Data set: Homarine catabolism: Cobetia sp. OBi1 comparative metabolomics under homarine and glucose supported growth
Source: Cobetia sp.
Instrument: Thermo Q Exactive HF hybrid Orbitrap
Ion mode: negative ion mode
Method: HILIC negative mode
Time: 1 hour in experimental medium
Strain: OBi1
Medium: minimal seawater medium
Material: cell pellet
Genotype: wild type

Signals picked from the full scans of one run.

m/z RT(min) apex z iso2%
97.975 9.53 4.0e4 - -
252.974 9.53 4.0e4 - -
172.007 9.53 3.6e4 - -
114.935 9.55 1.9e5 - -
207.051 9.55 1.9e5 - -
299.986 9.55 6.1e4 - -
237.003 9.55 3.7e4 - -
411.983 9.55 3.5e4 - -
197.958 9.55 3.2e4 - -
178.949 9.56 7.2e4 - -
82.971 9.58 2.0e5 - -
250.976 9.58 9.4e4 - -
517.990 9.58 4.4e4 - -
254.939 9.58 4.4e4 - -
302.981 9.58 3.3e4 - -
106.922 9.59 1.4e5 - -
217.119 9.59 3.9e4 - -
513.996 9.59 2.7e4 - -
167.020 9.61 2.1e5 - -
246.982 9.61 9.9e4 - -
355.985 9.61 5.0e4 - -
176.952 9.61 4.5e4 - -
110.925 9.61 3.8e4 - -
339.200 9.61 3.0e4 - -
125.945 9.62 2.4e5 - -
462.990 9.62 1.5e5 1 82
198.954 9.62 1.2e5 - -
303.980 9.62 1.2e5 - -
91.966 9.62 9.8e4 - -
460.993 9.62 9.7e4 1 -
199.970 9.62 7.2e4 - -
330.481 9.62 5.5e4 - -
409.986 9.62 5.3e4 - -
305.977 9.62 5.1e4 - -
466.984 9.62 5.1e4 - -
62.984 9.62 4.9e4 - -
407.990 9.62 4.7e4 - -
331.480 9.62 4.2e4 - -
357.982 9.62 3.9e4 - -
180.946 9.62 3.6e4 - -
358.980 9.62 3.4e4 - -
182.002 9.62 3.3e4 - -
99.969 9.64 2.1e5 - -
108.919 9.64 1.5e5 - -
329.483 9.64 1.0e5 - -
127.942 9.64 9.7e4 - -
252.942 9.64 8.4e4 - -
354.986 9.64 8.1e4 - -
328.484 9.64 7.5e4 - -
110.916 9.64 5.2e4 - -
116.003 9.64 4.9e4 - -
160.841 9.64 4.5e4 - -
235.006 9.64 3.3e4 - -
191.056 9.64 3.2e4 - -
515.992 9.64 3.1e4 - -
109.941 9.64 2.8e4 - -
146.966 9.66 3.3e4 - -
225.017 9.67 1.6e5 - -
114.935 9.70 1.8e5 - -
93.008 9.70 7.0e4 - -
116.003 9.70 5.0e4 - -
276.932 9.72 9.3e4 - -
162.838 9.73 4.7e4 - -
172.028 9.73 4.1e4 - -
331.919 9.75 1.2e5 - -
162.982 9.75 2.8e4 - -
96.952 9.77 8.5e4 - -
132.885 9.77 7.7e4 - -
171.077 9.77 4.0e4 - -
275.936 9.77 2.8e4 - -
131.035 9.78 1.5e5 - -
90.009 9.78 6.9e4 - -
138.859 9.78 6.0e4 - -
227.105 9.78 4.9e4 - -
96.722 9.78 4.4e4 - -
198.078 9.78 3.7e4 - -
259.921 9.78 3.1e4 - -
332.916 9.80 2.2e5 1 -
258.921 9.80 2.1e5 - -
128.891 9.80 1.9e5 1 110
130.995 9.80 1.3e5 - -
329.923 9.80 1.2e5 - -
96.986 9.80 7.9e4 - -
257.925 9.80 5.1e4 - -
131.070 9.80 4.9e4 - -
245.114 9.80 4.8e4 - -
132.992 9.80 2.9e4 - -
335.903 9.80 2.7e4 - -
314.906 9.82 1.3e5 1 -
311.912 9.82 6.2e4 - -
98.947 9.82 3.5e4 - -
97.019 9.82 3.0e4 - -
128.998 9.83 2.3e5 - -
223.029 9.83 2.1e5 - -
225.026 9.83 1.9e5 - -
336.899 9.83 1.0e5 - -
227.023 9.83 8.6e4 - -
155.910 9.83 7.9e4 - -
390.886 9.83 5.2e4 - -
157.907 9.83 5.1e4 - -
150.886 9.83 4.8e4 - -
279.035 9.83 4.6e4 - -
164.839 9.83 4.5e4 - -
197.808 9.83 4.3e4 - -
162.842 9.83 4.1e4 - -
188.093 9.83 3.4e4 - -
142.050 9.85 2.5e5 - -
116.071 9.85 1.6e5 - -
237.124 9.85 1.4e5 - -
212.928 9.85 1.2e5 - -
61.017 9.85 1.0e5 - -
74.961 9.85 1.0e5 - -
113.060 9.85 6.8e4 - -
61.998 9.85 6.2e4 - -
377.086 9.85 5.9e4 - -
173.082 9.85 5.9e4 - -
242.104 9.85 5.7e4 - -
140.071 9.85 3.2e4 - -
303.002 9.87 1.0e5 - -
173.828 9.87 9.0e4 - -
293.176 9.87 6.5e4 - -
152.883 9.87 4.5e4 - -
195.810 9.87 3.8e4 - -
61.001 9.88 1.5e5 - -
170.833 9.88 5.5e4 - -
61.027 9.88 5.1e4 - -
76.958 9.88 4.6e4 - -
304.999 9.88 3.3e4 - -
124.040 9.88 2.7e4 - -
287.912 9.90 1.0e5 - -
364.889 9.90 9.5e4 - -
289.909 9.90 4.8e4 - -
74.992 9.90 4.7e4 - -
290.906 9.90 2.7e4 - -
348.870 9.92 9.9e4 - -
230.916 9.92 6.0e4 - -
366.886 9.92 4.4e4 - -
268.902 9.92 4.3e4 - -
146.097 9.92 2.8e4 - -
91.029 9.93 2.4e5 - -
346.871 9.93 1.2e5 - -
136.051 9.93 1.2e5 - -
105.018 9.93 7.1e4 - -
162.066 9.93 5.8e4 - -
78.966 9.93 4.6e4 - -
134.071 9.93 4.5e4 - -
419.008 9.93 4.3e4 - -
212.017 9.93 4.2e4 - -
93.033 9.95 2.5e5 - -
88.987 9.95 7.0e4 - -
111.008 9.95 2.8e4 - -
342.076 9.95 2.8e4 - -
202.072 9.97 6.0e4 - -
61.004 9.97 4.6e4 - -
267.025 9.97 4.5e4 - -
227.101 9.97 3.8e4 - -
171.138 10.00 6.3e4 - -
176.009 10.00 2.8e4 - -
232.914 10.00 2.8e4 - -
124.051 10.02 8.8e4 - -
107.024 10.02 8.1e4 - -
66.009 10.02 8.0e4 - -
121.040 10.02 5.5e4 - -
234.921 10.02 5.3e4 - -
67.029 10.02 4.9e4 - -
69.008 10.02 4.6e4 - -
108.039 10.02 4.0e4 - -
185.010 10.02 3.5e4 - -
140.046 10.02 3.2e4 - -
116.959 10.02 3.0e4 - -
129.037 10.05 5.4e4 - -
152.034 10.05 2.8e4 - -
292.016 10.07 1.7e5 - -
298.115 10.07 6.5e4 - -
214.832 10.07 4.5e4 - -
146.035 10.07 3.7e4 - -
216.089 10.07 2.8e4 - -
61.115 10.09 1.3e5 - -
119.053 10.09 6.8e4 - -
168.049 10.09 5.5e4 - -
414.876 10.09 2.7e4 - -
74.024 10.11 1.0e5 - -
154.086 10.11 3.4e4 - -
90.009 10.12 9.0e4 - -
146.071 10.12 4.8e4 - -
185.990 10.12 3.4e4 - -
89.013 10.12 3.3e4 - -
123.019 10.12 2.9e4 - -
292.892 10.14 1.3e5 - -
61.998 10.14 1.1e5 - -
114.019 10.14 8.6e4 - -
234.932 10.14 8.4e4 - -
127.025 10.14 4.5e4 - -
117.091 10.14 3.1e4 - -
145.051 10.16 2.1e5 - -
157.051 10.16 1.2e5 - -
171.067 10.16 1.1e5 - -
129.018 10.16 9.0e4 - -
147.067 10.16 7.5e4 - -
177.077 10.16 6.4e4 - -
108.019 10.16 5.2e4 - -
172.062 10.16 4.2e4 - -
108.056 10.16 3.9e4 - -
110.043 10.16 3.4e4 - -
133.040 10.16 3.2e4 - -
127.050 10.16 3.1e4 - -
203.093 10.16 3.1e4 - -
121.051 10.18 1.2e5 - -
107.043 10.18 1.2e5 - -
61.017 10.18 9.5e4 - -
61.027 10.18 6.0e4 - -
79.956 10.18 3.1e4 - -
235.953 10.19 2.1e5 - -
195.905 10.19 6.2e4 - -
311.902 10.19 5.1e4 - -
272.883 10.19 3.9e4 - -
379.975 10.19 3.2e4 - -
219.045 10.19 2.9e4 - -
184.062 10.19 2.8e4 - -
174.954 10.21 2.5e5 - -
95.975 10.21 2.0e5 - -
313.931 10.21 8.9e4 - -
217.048 10.21 8.5e4 - -
233.924 10.21 8.3e4 - -
284.268 10.21 6.7e4 - -
207.051 10.21 6.1e4 - -
239.140 10.21 3.4e4 - -
227.102 10.21 3.3e4 - -
216.921 10.21 3.0e4 - -
258.921 10.21 2.7e4 - -
74.993 10.23 8.0e4 - -
156.943 10.23 7.6e4 - -
90.970 10.23 6.5e4 - -
122.967 10.23 3.7e4 - -
110.024 10.23 3.1e4 - -
194.905 10.25 2.5e5 - -
80.011 10.25 1.0e5 - -
140.082 10.25 7.3e4 - -
94.962 10.25 4.1e4 - -
144.066 10.25 3.5e4 - -
255.032 10.27 5.7e4 - -
221.154 10.27 3.9e4 - -
293.891 10.27 3.4e4 - -
117.928 10.28 6.9e4 - -
300.904 10.28 4.2e4 - -
134.972 10.28 4.2e4 - -
122.035 10.30 1.1e5 - -
110.035 10.30 9.2e4 - -
150.066 10.30 8.6e4 - -
76.987 10.30 5.6e4 - -
138.066 10.30 5.4e4 - -
332.884 10.30 4.4e4 - -
404.057 10.30 3.8e4 - -
76.003 10.30 3.8e4 - -
310.902 10.32 2.3e5 - -
148.051 10.32 1.3e5 - -
81.045 10.32 9.3e4 - -
131.035 10.32 6.8e4 - -
235.121 10.32 4.0e4 - -
405.560 10.32 3.7e4 - -
312.899 10.32 3.4e4 - -
165.077 10.32 3.1e4 - -
107.037 10.32 3.0e4 - -
108.038 10.32 2.9e4 - -
404.559 10.33 2.3e5 2 -
204.051 10.33 9.7e4 - -
162.959 10.33 6.6e4 - -
189.077 10.33 5.9e4 - -
172.024 10.33 5.9e4 - -
176.929 10.33 4.7e4 - -
167.057 10.33 4.7e4 - -
166.957 10.33 3.8e4 - -
188.939 10.33 3.7e4 - -
134.046 10.33 3.4e4 - -
219.175 10.33 3.4e4 - -
164.035 10.33 3.0e4 - -
135.055 10.33 3.0e4 - -
218.963 10.33 2.7e4 - -
277.086 10.35 2.4e5 - -
254.698 10.35 1.7e5 - -
61.002 10.35 1.1e5 - -
810.126 10.35 1.0e5 1 -
74.993 10.35 9.0e4 - -
174.961 10.35 6.4e4 - -
341.109 10.35 4.8e4 - -
299.068 10.35 3.6e4 - -
354.866 10.35 3.3e4 - -
165.040 10.37 8.2e4 - -
403.556 10.37 7.5e4 - -
101.034 10.37 4.1e4 - -
370.869 10.37 4.0e4 - -
159.011 10.37 3.3e4 - -
155.946 10.39 1.1e5 - -
144.056 10.40 5.7e4 - -
288.120 10.40 4.5e4 - -
116.024 10.40 4.2e4 - -
88.987 10.40 4.1e4 - -
195.939 10.40 3.3e4 - -
184.937 10.40 2.8e4 - -
321.049 10.42 1.3e5 1 -
170.996 10.42 3.2e4 - -
212.019 10.44 5.0e4 - -
221.012 10.46 4.3e4 - -
141.016 10.48 1.3e5 - -
153.016 10.48 7.7e4 - -
212.131 10.48 6.0e4 - -
68.024 10.48 4.0e4 - -
160.949 10.48 3.4e4 - -
146.097 10.48 2.8e4 - -
118.979 10.49 1.1e5 - -
239.023 10.49 7.6e4 - -
148.990 10.49 7.6e4 - -
61.027 10.49 6.9e4 - -
366.165 10.49 5.5e4 - -
367.105 10.49 4.3e4 - -
94.997 10.49 3.5e4 - -
298.990 10.51 1.3e5 - -
125.023 10.51 6.9e4 - -
157.011 10.51 6.6e4 - -
361.008 10.51 6.6e4 - -
317.000 10.51 6.1e4 - -
212.016 10.51 5.3e4 - -
72.016 10.51 4.5e4 - -
381.102 10.51 4.1e4 - -
136.051 10.53 1.2e5 - -
154.061 10.53 1.1e5 - -
95.013 10.53 6.9e4 - -
102.027 10.53 5.4e4 - -
149.045 10.53 4.8e4 - -
187.061 10.53 4.6e4 - -
227.103 10.53 4.6e4 - -
94.029 10.53 4.2e4 - -
84.019 10.53 4.1e4 - -
93.019 10.53 4.0e4 - -
83.013 10.53 3.9e4 - -
114.027 10.54 5.3e4 - -
227.201 10.54 3.7e4 - -
369.016 10.56 9.9e4 - -
229.002 10.56 6.9e4 - -
97.028 10.56 3.7e4 - -
99.044 10.56 3.7e4 - -
441.038 10.58 2.4e5 - -
115.014 10.58 3.6e4 - -
383.100 10.59 1.6e5 - -
375.115 10.59 1.4e5 - -
129.018 10.59 1.1e5 - -
377.002 10.59 1.1e5 - -
469.118 10.59 6.3e4 - -
299.025 10.59 5.2e4 - -
313.892 10.59 4.7e4 - -
112.039 10.59 4.2e4 - -
214.080 10.61 2.0e5 - -
485.113 10.61 9.9e4 - -
177.040 10.61 6.8e4 - -
159.029 10.61 4.9e4 - -
158.016 10.61 4.3e4 - -
313.883 10.61 4.0e4 - -
103.014 10.61 3.7e4 - -
111.008 10.63 4.2e4 - -
217.032 10.64 5.3e4 - -
139.937 10.64 4.3e4 - -
211.277 10.64 4.0e4 - -
505.141 10.66 5.6e4 - -
330.068 10.67 1.5e5 - -
113.035 10.67 1.3e5 - -
212.132 10.67 7.7e4 - -
114.935 10.69 2.4e5 - -
129.066 10.69 1.8e5 - -
227.106 10.69 1.1e5 - -
129.091 10.69 1.1e5 - -
127.896 10.69 9.1e4 - -
199.170 10.69 8.3e4 - -
119.034 10.71 1.8e5 - -
283.629 10.71 6.0e4 - -
129.055 10.71 5.9e4 - -
72.992 10.72 1.5e5 - -
61.027 10.72 1.3e5 - -
143.107 10.72 1.1e5 - -
61.004 10.72 8.9e4 - -
125.899 10.74 2.1e5 - -
115.075 10.74 2.0e5 - -
366.998 10.74 1.8e5 - -
223.739 10.74 1.7e5 - -
138.019 10.74 1.7e5 - -
256.237 10.74 1.3e5 - -
305.029 10.74 8.7e4 - -
288.120 10.74 8.3e4 - -
228.070 10.74 6.5e4 - -
470.120 10.75 2.0e5 - -
223.732 10.75 1.3e5 - -
509.091 10.75 1.2e5 - -
227.103 10.75 1.1e5 - -
78.966 10.75 7.9e4 - -
157.011 10.75 7.4e4 - -
61.007 10.75 6.0e4 - -
206.163 10.75 5.2e4 - -
105.018 10.77 2.3e5 - -
101.060 10.77 2.1e5 - -
249.062 10.77 1.4e5 - -
173.045 10.77 1.0e5 - -
